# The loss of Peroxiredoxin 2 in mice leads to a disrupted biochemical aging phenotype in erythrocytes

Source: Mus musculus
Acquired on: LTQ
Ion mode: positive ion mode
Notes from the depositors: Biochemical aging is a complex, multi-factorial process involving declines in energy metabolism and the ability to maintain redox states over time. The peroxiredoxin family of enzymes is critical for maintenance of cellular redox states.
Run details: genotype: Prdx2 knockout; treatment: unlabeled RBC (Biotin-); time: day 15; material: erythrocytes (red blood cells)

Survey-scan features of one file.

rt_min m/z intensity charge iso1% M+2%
2.10 230.0 1.9e4 - - -
2.11 229.0 4.7e4 - - -
2.11 228.1 1.6e4 - - -
2.12 313.0 1.3e4 - - -
2.13 279.1 3.2e4 - - -
2.14 203.0 1.9e4 - - -
2.15 259.9 1.4e4 - - -
2.15 402.2 1.2e4 1 40 -
2.16 394.4 3.5e4 - - -
2.18 146.0 7.7e4 - - -
2.18 411.8 1.6e4 - - -
2.18 411.2 3.0e4 - - -
2.20 300.3 4.1e4 1 27 -
2.21 354.1 2.0e4 - - -
2.21 318.1 1.5e4 - - -
2.21 309.0 1.5e4 - - -
2.21 294.1 1.4e4 - - -
2.22 232.1 3.3e4 - - -
2.22 315.9 2.1e4 - - -
2.22 604.2 1.8e4 - - -
2.22 344.1 1.3e4 - - -
2.22 295.1 1.3e4 - - -
2.22 408.9 1.2e4 - - -
2.22 322.2 1.2e4 - - -
2.22 356.1 1.1e4 - - -
2.22 377.5 1.0e4 - - -
2.22 603.8 3.3e4 1 46 16
2.22 417.3 3.0e4 - - -
2.22 269.7 2.2e4 - - -
2.22 517.9 1.4e4 - - -
2.22 358.0 1.2e4 - - -
2.22 339.9 1.1e4 - - -
2.25 255.2 1.6e4 - - -
2.25 303.0 1.0e4 - - -
2.26 256.1 7.3e4 1 21 -
2.26 261.1 1.8e4 - - -
2.27 316.2 5.5e4 1 21 -
2.27 253.1 1.9e4 - - -
2.27 239.1 1.9e4 - - -
2.27 275.1 4.5e4 1 19 14
2.27 284.1 3.0e4 - - -
2.27 445.1 2.9e4 - - -
2.28 164.0 5.3e4 - - -
2.29 143.1 2.8e4 - - -
2.29 176.0 2.8e4 - - -
2.29 329.2 1.4e4 - - -
2.29 244.1 3.3e4 - - -
2.31 411.1 3.1e4 - - -
2.31 245.1 2.2e4 - - -
2.31 328.2 1.2e4 - - -
2.31 409.5 1.1e4 - - -
2.33 300.3 7.4e4 1 14 -
2.33 410.1 1.9e4 - - -
2.33 247.1 1.1e4 - - -
2.34 445.1 4.8e4 1 24 12
2.34 246.1 1.9e4 - - -
2.36 308.0 1.2e4 - - -
2.36 278.3 1.0e4 - - -
2.36 121.1 6.0e4 - - -
2.37 445.1 4.3e4 - - -
2.37 409.1 1.2e4 - - -
2.39 157.1 2.9e4 - - -
2.40 446.1 1.1e4 - - -
2.41 154.1 1.1e4 - - -
2.42 385.7 1.5e4 1 41 -
2.43 250.1 1.3e4 - - -
2.45 445.1 3.9e4 1 26 -
2.45 410.4 1.4e4 - - -
2.46 468.0 4.6e4 1 22 13
2.46 280.1 1.9e4 - - -
2.46 329.1 1.1e4 - - -
2.48 416.2 1.7e4 - - -
2.48 259.0 1.3e4 - - -
2.48 507.9 1.1e4 1 24 17
2.49 300.1 6.8e4 1 25 -
2.49 261.1 2.8e4 - - -
2.49 145.1 2.0e4 - - -
2.49 113.2 1.6e4 - - -
2.49 283.3 1.3e4 - - -
2.49 305.1 1.1e4 - - -
2.49 507.6 1.1e4 1 32 18
2.50 201.0 6.9e4 - - -
2.50 206.1 5.9e4 - - -
2.50 319.2 2.8e4 1 29 16
2.50 297.1 1.4e4 - - -
2.50 418.4 1.1e4 - - -
2.51 328.1 3.3e4 - - -
2.52 160.2 1.9e4 - - -
2.52 259.9 1.7e4 - - -
2.53 474.1 1.7e4 - - -
2.55 225.1 1.6e4 - - -
2.55 441.8 1.1e4 - - -
2.56 236.1 1.1e4 - - -
2.56 161.0 1.9e4 - - -
2.57 284.1 4.2e4 - - -
2.57 227.1 4.1e4 - - -
2.57 228.1 2.9e4 - - -
2.57 411.8 2.6e4 - - -
2.57 215.0 2.5e4 - - -
2.57 258.1 2.2e4 - - -
2.57 274.9 1.4e4 - - -
2.58 214.0 3.6e4 - - -
2.58 179.1 3.5e4 - - -
2.58 219.1 2.6e4 - - -
2.58 257.0 1.9e4 - - -
2.58 162.1 2.7e4 - - -
2.58 410.2 1.6e4 - - -
2.59 279.0 3.1e4 - - -
2.59 158.2 1.7e4 - - -
2.59 586.0 1.7e4 - - -
2.59 268.1 1.3e4 - - -
2.60 300.9 2.7e4 - - -
2.60 329.8 2.3e4 - - -
2.60 436.7 2.3e4 - - -
2.60 221.1 2.2e4 - - -
2.60 444.8 1.9e4 - - -
2.60 272.2 1.8e4 - - -
2.60 302.8 1.6e4 - - -
2.60 269.1 1.5e4 - - -
2.60 389.0 1.4e4 - - -
2.60 381.1 1.2e4 - - -
2.60 190.1 6.1e4 - - -
2.60 299.8 5.7e4 - - -
2.60 335.2 2.9e4 - - -
2.60 557.8 2.6e4 - - -
2.60 229.0 2.6e4 - - -
2.60 584.8 2.3e4 - - -
2.60 421.0 1.8e4 - - -
2.60 440.1 1.8e4 - - -
2.60 436.1 1.7e4 - - -
2.60 304.0 1.6e4 - - -
2.60 271.0 1.6e4 - - -
2.60 435.0 1.4e4 - - -
2.60 426.0 1.3e4 - - -
2.60 437.4 1.3e4 - - -
2.61 374.9 8.0e4 - - -
2.61 351.9 6.9e4 - - -
2.61 574.8 5.9e4 1 34 -
2.61 374.1 3.8e4 - - -
2.61 405.1 1.9e4 - - -
2.61 409.7 1.4e4 - - -
2.61 583.5 1.4e4 - - -
2.61 286.1 1.2e4 - - -
2.61 351.1 1.1e4 - - -
2.61 420.0 1.1e4 - - -
2.61 434.1 1.1e4 - - -
2.62 406.0 2.5e4 - - -
2.62 330.0 2.3e4 - - -
2.62 588.8 2.3e4 - - -
2.62 422.0 2.2e4 - - -
2.62 573.0 2.1e4 - - -
2.62 413.6 2.1e4 - - -
2.62 372.3 1.9e4 - - -
2.62 428.1 1.6e4 - - -
2.62 315.1 1.6e4 - - -
2.62 278.3 1.4e4 - - -
2.62 443.0 1.4e4 1 43 -
2.62 333.5 1.4e4 - - -
2.62 467.8 1.3e4 - - -
2.62 270.1 1.2e4 - - -
2.62 622.1 1.1e4 - - -
2.62 399.6 1.1e4 - - -
2.62 384.1 8.9e4 - - -
2.62 640.3 8.5e4 1 56 11
2.62 223.1 6.6e4 - - -
2.62 245.0 5.8e4 - - -
2.62 591.0 5.6e4 1 43 21
2.62 366.9 4.9e4 - - -
2.62 622.9 4.7e4 1 52 -
2.62 383.0 4.5e4 - - -
2.62 244.1 4.3e4 - - -
2.62 608.9 4.0e4 1 36 -
2.62 606.9 3.9e4 1 24 -
2.62 407.3 3.6e4 - - -
2.62 568.8 3.0e4 - - -
2.62 318.8 3.0e4 - - -
2.62 595.2 2.8e4 1 42 -
2.62 600.7 2.7e4 1 41 -
2.62 433.1 2.1e4 - - -
2.62 569.6 1.9e4 - - -
2.62 590.0 1.7e4 - - -
2.62 427.1 1.2e4 - - -
2.62 619.8 1.2e4 - - -
2.63 456.2 6.1e4 - - -
2.63 573.9 5.5e4 - - -
2.63 407.0 3.7e4 - - -
2.63 431.2 3.2e4 1 20 -
2.63 605.2 3.2e4 - - -
2.63 453.7 3.1e4 - - -
2.63 216.1 2.6e4 - - -
2.63 452.7 2.1e4 - - -
2.63 422.2 2.1e4 - - -
2.64 316.0 5.0e4 - - -
2.64 206.1 3.9e4 - - -
2.64 302.0 3.5e4 - - -
2.64 452.9 2.2e4 - - -
2.64 637.9 1.2e4 1 60 -
2.64 308.0 1.2e4 - - -
2.64 423.1 1.1e4 - - -
2.64 355.1 1.1e4 - - -
